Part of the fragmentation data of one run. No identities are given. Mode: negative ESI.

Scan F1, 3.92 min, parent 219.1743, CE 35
mz | RA
219.1745 | 100
121.0253 | 1
55.0234 | 1

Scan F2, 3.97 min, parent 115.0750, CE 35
mz | RA
115.0751 | 100
71.0125 | 32
71.0489 | 17
59.0121 | 5
102.9256 | 4
104.8928 | 4

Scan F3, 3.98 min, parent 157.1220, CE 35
mz | RA
157.1221 | 100
113.0594 | 14
113.0959 | 3
69.9192 | 2
73.0282 | 2

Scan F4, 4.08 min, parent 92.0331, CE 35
mz | RA
92.0331 | 100
74.0226 | 3
90.0174 | 2
74.9984 | 1

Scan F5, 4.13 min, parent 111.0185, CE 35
mz | RA
111.0186 | 100
83.0124 | 3
58.9105 | 1

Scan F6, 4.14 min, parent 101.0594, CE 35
mz | RA
59.0125 | 100
73.0281 | 25
88.9172 | 3
52.9696 | 3

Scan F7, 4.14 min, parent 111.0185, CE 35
mz | RA
68.9943 | 100
85.0279 | 16
69.0331 | 9
94.9792 | 9
99.9107 | 8

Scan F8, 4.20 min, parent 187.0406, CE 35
mz | RA
187.0407 | 100
115.0194 | 50
71.0125 | 3

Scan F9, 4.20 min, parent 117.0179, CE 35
mz | RA
73.0281 | 100
99.9245 | 41
117.0178 | 31
59.0123 | 20
71.0487 | 6
99.0073 | 6
60.9916 | 4

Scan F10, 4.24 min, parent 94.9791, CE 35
mz | RA
76.9686 | 100
94.9792 | 67

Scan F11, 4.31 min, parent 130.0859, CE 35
mz | RA
130.0860 | 100
88.0389 | 1
59.9960 | 1
110.1218 | 1

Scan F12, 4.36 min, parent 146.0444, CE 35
mz | RA
146.0444 | 100
102.0546 | 91
74.0234 | 32
58.0284 | 20
84.0442 | 15
59.0124 | 13
100.0391 | 7
71.0124 | 5

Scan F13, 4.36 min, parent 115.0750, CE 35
mz | RA
115.0750 | 100
71.0488 | 28
71.0125 | 24
59.0124 | 11
95.9083 | 4
73.0391 | 4

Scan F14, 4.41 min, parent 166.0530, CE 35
mz | RA
166.0531 | 100
79.9559 | 37
80.9638 | 3

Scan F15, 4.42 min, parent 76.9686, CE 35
mz | RA
76.9686 | 100
59.9659 | 1

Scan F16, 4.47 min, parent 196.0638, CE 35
mz | RA
196.0636 | 100
79.9560 | 21
110.0708 | 20
152.0374 | 8
154.0611 | 8
177.8926 | 4
89.0900 | 4
69.0340 | 3
92.0180 | 3

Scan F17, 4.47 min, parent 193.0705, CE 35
mz | RA
101.0230 | 100
71.0124 | 44
85.0281 | 37
59.0124 | 27
73.0280 | 25
83.0125 | 21
113.0230 | 19
135.0296 | 16
72.9918 | 11
99.0073 | 10
193.0703 | 9
161.0444 | 5
111.0074 | 3
129.0182 | 3
89.0227 | 3
87.0073 | 3
159.0284 | 2
95.0122 | 2

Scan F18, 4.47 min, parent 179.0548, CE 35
mz | RA
179.0548 | 100
161.0443 | 96
87.0071 | 83
124.4249 | 64
62.3667 | 62
63.3614 | 56

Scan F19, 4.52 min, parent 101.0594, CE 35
mz | RA
73.0281 | 100
59.0124 | 9
56.2101 | 7
98.3217 | 6
77.7308 | 6
61.7644 | 5
64.6387 | 5

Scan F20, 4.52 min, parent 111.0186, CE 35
mz | RA
111.0187 | 100
83.0125 | 23
61.9715 | 8

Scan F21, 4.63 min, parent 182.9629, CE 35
mz | RA
112.9596 | 100
59.0124 | 20
99.0049 | 17
173.1693 | 13
112.9837 | 12
101.0144 | 11
81.8764 | 11
73.0282 | 11

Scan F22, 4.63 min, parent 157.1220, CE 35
mz | RA
157.1222 | 100
113.0593 | 16
75.9437 | 2
88.9109 | 2

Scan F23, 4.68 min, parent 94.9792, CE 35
mz | RA
76.9686 | 100
94.9792 | 66

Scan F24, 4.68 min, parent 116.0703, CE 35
mz | RA
116.0703 | 100
59.9839 | 25
74.0233 | 15
86.0233 | 5
88.0390 | 2
72.0440 | 2
71.0124 | 2
99.9247 | 1
81.9493 | 1
63.0192 | 1
95.0108 | 1
78.9147 | 1

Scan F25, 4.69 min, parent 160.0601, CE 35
mz | RA
128.0339 | 100
60.9917 | 16
74.0233 | 3
82.0284 | 3

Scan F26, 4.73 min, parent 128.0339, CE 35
mz | RA
128.0340 | 100
82.0285 | 3

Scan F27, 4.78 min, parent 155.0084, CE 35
mz | RA
111.0186 | 100

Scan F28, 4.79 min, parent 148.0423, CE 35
mz | RA
75.0074 | 100
71.0124 | 50
121.0281 | 39
144.0310 | 33
54.0523 | 30
72.0108 | 29
52.9722 | 26

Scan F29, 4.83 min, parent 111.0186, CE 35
mz | RA
68.9943 | 100
85.0280 | 23
50.5177 | 8
91.0778 | 8
80.6963 | 8
80.1557 | 7
67.1428 | 7
53.7053 | 6

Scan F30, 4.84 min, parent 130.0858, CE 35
mz | RA
130.0860 | 100
130.0403 | 1

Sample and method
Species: Mus musculus
Instrument: Thermo Q Exactive Orbitrap
Material: placenta
Genotype: wild type
Method: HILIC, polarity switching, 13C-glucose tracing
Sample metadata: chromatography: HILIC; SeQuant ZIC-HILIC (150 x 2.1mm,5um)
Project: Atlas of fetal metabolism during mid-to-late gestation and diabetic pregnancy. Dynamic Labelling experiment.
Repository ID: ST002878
